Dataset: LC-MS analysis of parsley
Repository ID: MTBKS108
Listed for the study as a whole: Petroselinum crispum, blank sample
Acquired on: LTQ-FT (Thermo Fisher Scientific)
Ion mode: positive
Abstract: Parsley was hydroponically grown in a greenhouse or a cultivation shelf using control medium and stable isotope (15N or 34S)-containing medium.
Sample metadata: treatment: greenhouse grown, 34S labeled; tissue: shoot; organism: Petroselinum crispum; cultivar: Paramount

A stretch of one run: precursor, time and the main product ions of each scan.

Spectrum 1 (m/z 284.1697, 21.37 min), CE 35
104.9921|27,152.0073|56,230.8501|40,238.1215|43,239.0796|36,247.2345|28,249.1547|72,265.2615|36,266.0911|100,266.8360|30

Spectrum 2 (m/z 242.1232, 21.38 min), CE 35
83.9793|27,127.9567|22,183.1281|40,196.0732|99,197.1567|45,198.2106|22,200.9225|30,214.2011|35,223.9596|100,225.0167|44

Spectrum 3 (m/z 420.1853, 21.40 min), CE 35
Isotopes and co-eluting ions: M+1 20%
136.0659|6,146.8769|3,164.9826|14,182.0082|100

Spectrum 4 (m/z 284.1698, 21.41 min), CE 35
105.0143|18,109.0563|23,151.9964|43,230.9586|26,238.0958|22,239.0615|31,248.8549|100,266.3093|91,267.1545|17,270.0627|19

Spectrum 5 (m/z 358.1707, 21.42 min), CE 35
196.0265|70,227.0287|30,294.0001|35,294.9146|15,298.2341|72,299.2590|9,312.1539|19,314.1517|21,339.6815|100,349.2850|9

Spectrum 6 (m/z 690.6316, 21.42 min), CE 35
235.1184|70,375.2305|52,452.1450|55,498.5176|100

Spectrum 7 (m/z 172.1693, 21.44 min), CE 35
82.0324|10,90.1111|11,110.0514|14,111.8952|13,113.8774|11,120.8429|12,126.0106|70,130.9271|38,144.0021|44,154.0340|100

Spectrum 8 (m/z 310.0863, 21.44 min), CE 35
132.1095|2,164.0262|24,180.9687|100,235.0102|16,263.8479|3,291.9874|8,293.1592|4

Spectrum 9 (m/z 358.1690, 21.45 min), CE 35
196.0950|66,208.9047|19,229.0639|15,295.1788|21,296.2587|27,299.1548|16,310.1133|14,314.3752|20,339.7302|100,341.2776|50

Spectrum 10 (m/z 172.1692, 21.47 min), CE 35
81.9891|10,89.0635|11,89.9251|8,99.1091|5,100.0686|16,112.1463|12,126.0244|40,131.0262|15,144.1100|27,154.0764|100

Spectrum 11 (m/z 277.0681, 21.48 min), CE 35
148.0999|2,177.2092|2,217.1951|2,231.0057|9,233.2944|2,235.1439|100,259.0633|17,260.0660|5

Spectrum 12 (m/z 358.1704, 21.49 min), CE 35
105.9807|4,132.1288|3,196.1145|11,227.0942|8,239.0604|3,295.1545|11,296.1347|4,312.3646|5,340.2962|100,350.2326|3

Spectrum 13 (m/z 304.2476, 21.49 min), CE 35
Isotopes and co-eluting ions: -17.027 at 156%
132.1275|3,171.0816|5,199.0402|4,202.0793|3,244.9890|4,259.2013|8,262.8003|10,268.0069|5,286.1084|100,287.0091|41

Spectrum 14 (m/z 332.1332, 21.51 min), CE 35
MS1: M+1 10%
107.9757|2,152.0566|6,170.0123|8,314.1205|100

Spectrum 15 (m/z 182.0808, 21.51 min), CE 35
136.0171|23,164.9043|100

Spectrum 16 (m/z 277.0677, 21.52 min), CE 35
147.9430|6,159.0557|5,201.1035|3,213.1123|3,231.0794|8,235.1812|100,248.8571|3,259.2147|23

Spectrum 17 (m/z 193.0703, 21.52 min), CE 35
128.8925|8,137.0608|3,146.8410|100,147.9544|3,151.0237|2,156.9235|31,164.8485|19,174.9665|44,176.0213|6,176.9761|3

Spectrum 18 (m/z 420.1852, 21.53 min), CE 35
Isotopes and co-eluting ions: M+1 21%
135.9833|9,165.1140|15,182.0614|100,183.0896|97,282.1377|4,301.0932|6,340.9202|3,345.0417|8,375.1828|3,403.2041|5

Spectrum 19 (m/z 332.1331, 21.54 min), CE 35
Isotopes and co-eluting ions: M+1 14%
152.1165|7,170.0194|8,314.1877|100

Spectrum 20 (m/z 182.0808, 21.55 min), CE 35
136.0242|25,164.0119|7,164.9462|100

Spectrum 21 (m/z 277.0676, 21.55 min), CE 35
133.0156|2,148.1761|2,203.0918|3,221.1385|3,230.9962|10,235.1562|100,241.2160|3,258.8188|14

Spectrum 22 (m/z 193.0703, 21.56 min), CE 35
116.9530|3,128.9226|10,137.0421|2,138.9744|3,146.8418|100,148.0148|3,156.9426|31,164.7970|13,174.9027|53,175.9869|7

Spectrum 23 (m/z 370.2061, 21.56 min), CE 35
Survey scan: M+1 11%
132.0727|100,132.9554|84,177.0733|26,208.9573|13,236.9169|14,265.2353|15,311.0964|15,325.2307|20,353.2777|66,355.0296|25

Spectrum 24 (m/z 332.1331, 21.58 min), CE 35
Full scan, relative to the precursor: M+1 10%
108.0509|2,151.9944|7,170.0811|8,314.1188|100

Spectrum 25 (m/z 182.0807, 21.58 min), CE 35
135.9967|24,164.0184|8,165.0137|100

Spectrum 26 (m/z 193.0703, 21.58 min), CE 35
128.9416|8,146.8706|100,148.9906|4,151.8510|4,156.9349|31,163.1727|3,164.1476|4,164.8072|10,174.9213|55,176.0649|4

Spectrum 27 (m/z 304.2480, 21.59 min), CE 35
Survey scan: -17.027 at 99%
213.2357|3,213.9500|4,245.8134|2,258.0329|17,263.0121|19,283.9568|2,286.3475|100,287.1671|22

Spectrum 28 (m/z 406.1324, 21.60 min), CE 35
180.2312|15,180.9935|39,182.1668|14,227.0354|100,262.2910|9,359.9437|10,361.2863|19,365.9370|11,387.6848|15,388.2949|22

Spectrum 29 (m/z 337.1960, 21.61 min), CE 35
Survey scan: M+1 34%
132.0355|9,175.1327|11,188.1032|21,205.9764|100,239.0564|14,260.9003|10,291.0085|43,292.0922|15,319.0046|34,319.9379|12

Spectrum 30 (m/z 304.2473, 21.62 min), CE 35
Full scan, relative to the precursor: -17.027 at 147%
199.1866|14,214.1222|19,244.8692|13,251.1011|20,258.0989|41,262.8939|73,277.0623|15,287.2228|100,289.0904|16,295.1264|13

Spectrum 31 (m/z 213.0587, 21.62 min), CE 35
106.9538|9,122.8560|5,124.8607|4,140.8356|5,149.0507|2,194.9827|100

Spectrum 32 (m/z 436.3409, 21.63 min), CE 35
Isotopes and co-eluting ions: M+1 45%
149.0991|5,259.8642|3,260.8462|2,303.0012|2,306.9671|4,376.1875|3,376.9506|3,390.8827|100,418.1615|14,419.2529|4

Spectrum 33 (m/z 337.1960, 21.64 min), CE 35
132.9887|4,174.8409|10,188.1232|31,206.0623|100,239.2459|5,290.9854|23,309.1909|7,319.0611|26,320.1270|7,328.1525|5

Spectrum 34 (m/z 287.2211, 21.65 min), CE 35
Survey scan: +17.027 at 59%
124.0561|62,125.0119|65,155.0197|28,203.0705|65,222.8759|51,224.9717|56,241.0687|44,245.8174|28,259.2922|31,269.2645|100

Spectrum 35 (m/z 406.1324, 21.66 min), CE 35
122.0424|6,174.9344|11,180.0139|7,181.0176|37,181.9274|12,209.0022|6,227.1123|100,346.0832|10,388.7859|14,397.1358|21

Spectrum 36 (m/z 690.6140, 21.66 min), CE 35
484.7933|49,559.0998|100,592.2221|81,645.1207|95,671.7380|91

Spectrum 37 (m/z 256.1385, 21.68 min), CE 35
123.9809|5,130.1416|4,154.9931|7,210.0815|2,212.1755|3,215.0576|2,228.0823|4,238.1895|18,238.9678|100

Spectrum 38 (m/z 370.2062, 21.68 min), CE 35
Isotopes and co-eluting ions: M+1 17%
130.8804|2,132.0792|100,188.8852|2,195.9198|2,208.1978|5,309.8905|2,324.3903|4,328.3419|5,352.1129|8

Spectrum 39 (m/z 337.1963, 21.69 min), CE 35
175.1591|16,188.0097|31,203.1480|5,206.0616|100,217.0980|5,291.0155|23,308.9595|7,319.0750|29,320.0425|9,321.1598|6

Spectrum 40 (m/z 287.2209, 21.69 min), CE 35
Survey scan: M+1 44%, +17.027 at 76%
125.0422|45,175.0220|23,199.1359|21,203.0835|100,223.0045|21,225.0468|85,244.0645|23,246.0896|39,259.0551|28,269.1769|83

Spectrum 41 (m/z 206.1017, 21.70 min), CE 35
90.0261|5,160.0786|6,164.9789|9,170.1226|4,183.0169|4,184.0170|2,188.1126|100,197.0247|2

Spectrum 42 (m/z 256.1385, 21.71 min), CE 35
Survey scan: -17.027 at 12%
123.9958|3,130.0994|10,154.9945|7,210.1456|4,211.9937|3,214.1627|2,227.9057|4,238.9933|100

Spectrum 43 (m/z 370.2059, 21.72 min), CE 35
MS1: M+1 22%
132.0596|100,208.0394|4,241.2204|3,254.0616|5,281.8963|4,310.3693|3,324.3328|7,327.2702|4,328.2266|5,352.2458|10

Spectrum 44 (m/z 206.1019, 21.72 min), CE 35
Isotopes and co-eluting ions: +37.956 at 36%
89.9622|2,159.9847|4,164.9176|7,170.0216|4,178.0332|2,183.0724|3,184.1297|3,188.0043|100,189.0872|2

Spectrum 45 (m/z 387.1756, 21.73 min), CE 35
188.0513|42,206.0280|100,259.2735|9,314.7778|16,326.2262|24,327.3035|14,345.9034|12,351.0663|15,352.1953|9,369.1495|83

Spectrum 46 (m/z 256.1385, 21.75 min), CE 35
113.9779|4,124.0363|11,130.1751|9,131.1299|3,155.0572|12,212.1355|5,215.1456|3,220.0613|2,238.2999|42,239.0556|100

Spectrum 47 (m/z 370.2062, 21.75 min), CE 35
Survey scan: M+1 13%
132.1096|100,208.1196|8,297.0764|3,313.2719|3,324.0978|5,325.7770|3,327.7552|4,352.1438|10

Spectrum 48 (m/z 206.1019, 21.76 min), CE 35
90.0129|4,160.1058|5,170.0913|3,178.1701|2,182.9432|3,188.0078|100

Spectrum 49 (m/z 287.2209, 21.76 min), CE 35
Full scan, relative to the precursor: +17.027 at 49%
125.1033|27,174.9874|22,189.0514|9,202.9926|63,217.1247|12,223.0202|19,225.0021|27,241.1606|16,244.0746|17,269.0754|100

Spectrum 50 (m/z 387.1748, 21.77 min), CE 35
135.0289|12,146.1839|8,187.9138|38,206.0303|100,259.1036|12,297.1856|19,327.3475|9,343.2651|11,369.0526|65,370.1729|9

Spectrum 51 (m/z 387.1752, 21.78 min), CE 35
183.0855|11,188.1188|52,206.0265|100,259.0950|13,297.0301|7,299.0525|6,314.3926|11,340.3470|15,351.1218|10,369.2338|75

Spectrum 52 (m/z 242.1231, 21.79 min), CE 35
84.0021|13,128.0320|20,182.8434|66,196.0973|35,197.0473|25,198.0114|14,201.0793|24,214.1049|26,223.9510|100,225.0468|29

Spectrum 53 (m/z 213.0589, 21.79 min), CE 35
106.9193|10,122.9102|4,124.9260|4,141.0063|5,149.0293|3,194.9817|100

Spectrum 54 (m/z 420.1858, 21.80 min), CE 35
131.9957|4,136.0470|12,165.0289|14,182.0789|100,255.0104|3,273.1574|6,361.0634|5,375.2922|4,401.8735|9,405.9492|4

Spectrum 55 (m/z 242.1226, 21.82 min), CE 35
84.0524|11,183.0462|22,195.9992|60,197.0890|37,200.8384|14,206.1780|19,213.9745|20,224.0191|100,225.0083|28,233.2440|13

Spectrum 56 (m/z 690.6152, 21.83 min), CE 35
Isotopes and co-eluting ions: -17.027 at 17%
467.3893|64,477.5293|80,528.5477|100

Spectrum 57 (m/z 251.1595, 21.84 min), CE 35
117.0147|11,174.9322|10,191.2049|6,194.9982|5,204.9479|10,206.0614|23,209.0159|5,209.9396|3,233.0210|100,235.0009|6

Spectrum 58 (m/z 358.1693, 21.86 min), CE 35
178.1744|11,196.1580|30,227.1337|20,241.2194|8,256.2877|5,295.2236|10,298.3458|55,314.2453|13,316.9150|6,339.9479|100

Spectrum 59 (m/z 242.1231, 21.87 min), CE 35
153.9785|15,182.9708|82,196.0367|53,197.2122|14,198.1152|13,200.8622|24,206.1483|13,213.9971|24,224.1448|100,225.1374|23

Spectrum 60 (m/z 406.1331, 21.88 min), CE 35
144.9609|7,180.2088|17,181.1691|29,212.1700|10,227.0802|100,244.2260|6,276.8536|22,360.1029|7,362.1676|21,388.2307|17

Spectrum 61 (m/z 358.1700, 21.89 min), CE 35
177.9958|7,195.9313|11,226.8972|12,241.0487|5,293.2072|6,295.1713|12,298.3076|24,314.2417|5,322.0004|4,340.4089|100

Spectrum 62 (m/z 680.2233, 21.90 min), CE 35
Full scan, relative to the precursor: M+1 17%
281.1277|30,299.0207|34,307.0712|39,338.9524|34,364.9751|100,519.2514|20,551.2347|47,580.0276|20,660.7292|20,662.6110|55

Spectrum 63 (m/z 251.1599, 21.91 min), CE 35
116.9388|22,175.0767|24,190.9887|6,205.0686|13,206.1228|23,209.2394|7,210.0460|10,223.0372|7,232.9745|100,234.1060|7

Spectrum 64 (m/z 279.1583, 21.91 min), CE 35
148.9541|22,166.8477|8,201.2000|7,203.1223|7,204.7832|100,233.0074|9,237.1971|15,243.1031|8,251.1031|9,261.0802|53

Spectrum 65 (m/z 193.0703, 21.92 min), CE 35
128.9763|12,136.8891|5,146.9962|100,147.9890|4,148.9923|6,156.9540|50,163.1019|6,165.0515|15,174.9104|68,176.0527|12

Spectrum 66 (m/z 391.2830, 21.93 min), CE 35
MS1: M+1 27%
148.9107|100,150.0159|62,166.8917|21,167.9164|15,261.8501|6,263.0200|13,279.9359|33,346.1495|33,374.0871|24,383.8734|5

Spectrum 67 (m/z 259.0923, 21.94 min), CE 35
130.0452|100,169.1219|6,179.0152|3,185.0150|2,198.9828|3,212.9723|5,241.0657|9

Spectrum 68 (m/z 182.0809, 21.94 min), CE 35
135.9576|26,164.2597|8,164.9434|100

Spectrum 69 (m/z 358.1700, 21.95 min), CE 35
178.2124|7,196.0754|25,226.1877|4,227.1720|7,229.1679|5,258.7645|7,272.3049|6,312.3560|9,314.2475|4,340.3536|100

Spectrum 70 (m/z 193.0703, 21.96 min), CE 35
116.8907|4,128.9660|8,146.8909|100,148.0235|2,151.0299|4,156.9338|32,162.9276|4,164.9459|12,174.9640|60,176.0294|3

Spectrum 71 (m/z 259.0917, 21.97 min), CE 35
130.0023|100,169.0578|2,178.9746|2,184.9033|3,213.0819|4,240.9783|7

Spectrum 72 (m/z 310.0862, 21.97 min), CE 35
145.9287|3,163.9777|27,181.0461|100,235.0601|23,247.0907|2,250.8820|2,263.9333|5,291.9669|15,293.0006|3

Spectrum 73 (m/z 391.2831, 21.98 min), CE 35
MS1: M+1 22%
149.0332|100,150.0701|52,166.8756|16,195.2311|7,279.0732|25,280.1328|18,332.9330|9,344.6938|8,345.9069|31,374.0885|24

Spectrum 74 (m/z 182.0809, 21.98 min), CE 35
136.0268|26,164.2524|7,164.9475|100

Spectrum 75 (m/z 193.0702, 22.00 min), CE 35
117.0408|3,120.8925|3,128.9837|8,134.9544|3,146.8632|100,148.1451|4,156.9192|35,165.0245|10,175.0215|39,176.1178|7

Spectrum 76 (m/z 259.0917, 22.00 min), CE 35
129.9345|100,168.9520|3,199.0542|3,213.1925|2,241.0624|8

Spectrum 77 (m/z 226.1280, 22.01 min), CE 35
162.8727|6,180.0732|5,184.9297|4,198.0940|2,207.9960|30,208.8930|100,209.9594|2

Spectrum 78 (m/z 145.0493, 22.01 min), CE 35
98.8919|28,126.9554|100

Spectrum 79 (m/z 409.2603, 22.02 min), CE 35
280.1570|14,286.0042|11,318.8805|21,328.9471|16,334.2092|14,349.0972|13,352.1559|14,363.0855|28,379.0087|21,391.0175|100

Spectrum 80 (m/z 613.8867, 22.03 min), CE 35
391.1850|54,392.3373|34,451.7804|44,481.2070|54,481.9399|100,484.0718|96,484.9297|42,595.2903|91,596.3201|57,597.2592|61

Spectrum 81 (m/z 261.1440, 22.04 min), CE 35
130.0495|25,131.9047|39,147.8859|29,202.0797|12,215.1795|39,219.9446|86,230.8689|22,232.9180|9,243.1146|100,244.1221|14

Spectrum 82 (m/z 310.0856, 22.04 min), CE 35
132.0698|2,164.0279|22,181.0142|100,235.0110|18,264.0040|3,291.9518|16,293.1103|3

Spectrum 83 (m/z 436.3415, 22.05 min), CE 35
260.7960|3,306.9831|2,376.7193|5,390.4363|13,391.0750|100,400.0910|3,417.9775|7

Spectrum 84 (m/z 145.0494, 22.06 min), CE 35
98.9389|26,126.9153|100

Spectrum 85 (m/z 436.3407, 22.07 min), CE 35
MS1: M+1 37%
148.9960|5,278.9281|3,306.9930|5,390.9352|100,391.6706|4,392.3392|3,418.0490|7

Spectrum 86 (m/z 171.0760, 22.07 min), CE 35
85.0871|5,88.9787|100,109.0440|9,124.9158|26,128.8952|9,139.0668|15,141.1489|4,143.0925|18,153.0439|57,154.0425|4

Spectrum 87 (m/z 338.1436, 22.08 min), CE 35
129.9478|100,132.0591|16,176.0538|10,188.0303|7,201.8633|8,206.1857|7,209.0078|12,291.8607|58,293.8009|8,320.0760|21

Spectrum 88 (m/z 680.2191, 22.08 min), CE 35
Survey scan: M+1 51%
286.8253|30,306.9990|46,322.8827|66,364.4048|100,454.7638|21,479.0676|24,496.0585|21,644.7602|16,662.0858|54,662.9024|31

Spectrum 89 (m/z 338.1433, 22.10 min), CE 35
129.9893|100,132.0778|11,175.9813|8,201.9450|7,207.1095|18,208.7957|8,291.9281|57,293.9581|6,309.2309|7,319.9639|10

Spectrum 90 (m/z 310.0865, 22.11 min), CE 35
129.9897|3,132.0676|3,145.9735|3,164.0150|25,180.9666|100,235.0504|17,251.1088|2,264.0228|5,292.0509|14

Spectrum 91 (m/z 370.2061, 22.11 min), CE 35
132.1003|100,208.0722|16,249.2235|5,277.8441|5,282.9530|3,284.0910|3,307.7416|6,323.8818|10,325.0882|6,353.1007|12

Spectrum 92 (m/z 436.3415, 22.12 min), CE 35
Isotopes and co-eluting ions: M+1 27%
274.1600|3,286.0988|3,376.2047|3,390.8553|100,400.2395|3,418.0229|3,419.1222|6

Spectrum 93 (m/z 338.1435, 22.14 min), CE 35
130.0524|100,176.1301|6,190.8813|14,201.9816|7,207.2307|9,209.0362|13,291.9016|63,293.1185|5,293.9353|9,319.9270|11

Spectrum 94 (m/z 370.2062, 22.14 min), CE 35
132.0667|100,208.0468|16,280.8453|4,306.7288|4,310.1493|6,324.0253|12,328.3676|11,329.1893|8,340.1313|5,352.3717|26

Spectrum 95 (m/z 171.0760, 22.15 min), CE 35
88.9641|90,96.9825|5,98.9809|6,111.0338|12,125.0676|15,126.8710|8,138.9758|15,143.0506|14,152.9631|100,154.0378|7

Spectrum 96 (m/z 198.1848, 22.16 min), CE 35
69.0192|44,80.9609|54,82.9463|87,93.0086|40,95.0154|38,97.0430|100,99.9259|38,107.0517|58,114.0451|30,179.9757|96

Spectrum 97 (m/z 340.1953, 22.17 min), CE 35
130.0857|13,132.0070|100,160.9023|13,294.0449|23,295.1818|20,304.8830|11,312.3666|38,317.0623|16,322.0625|45,323.1132|36

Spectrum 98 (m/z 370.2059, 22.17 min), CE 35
132.0545|100,179.1770|2,208.1173|4,259.8617|3,279.9759|2,324.0907|5,327.3975|4,352.2763|19,353.2184|3

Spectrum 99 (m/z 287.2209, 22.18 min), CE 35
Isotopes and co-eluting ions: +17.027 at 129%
125.0561|20,174.9422|23,203.0430|36,223.0761|16,225.0323|41,240.9511|30,244.8036|14,258.7613|17,269.2161|100,270.0629|10

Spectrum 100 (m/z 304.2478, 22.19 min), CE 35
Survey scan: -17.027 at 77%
199.0765|10,207.9983|4,215.1269|4,244.8628|4,257.9241|9,258.9963|9,262.7841|18,269.0137|11,286.1113|92,286.9223|100
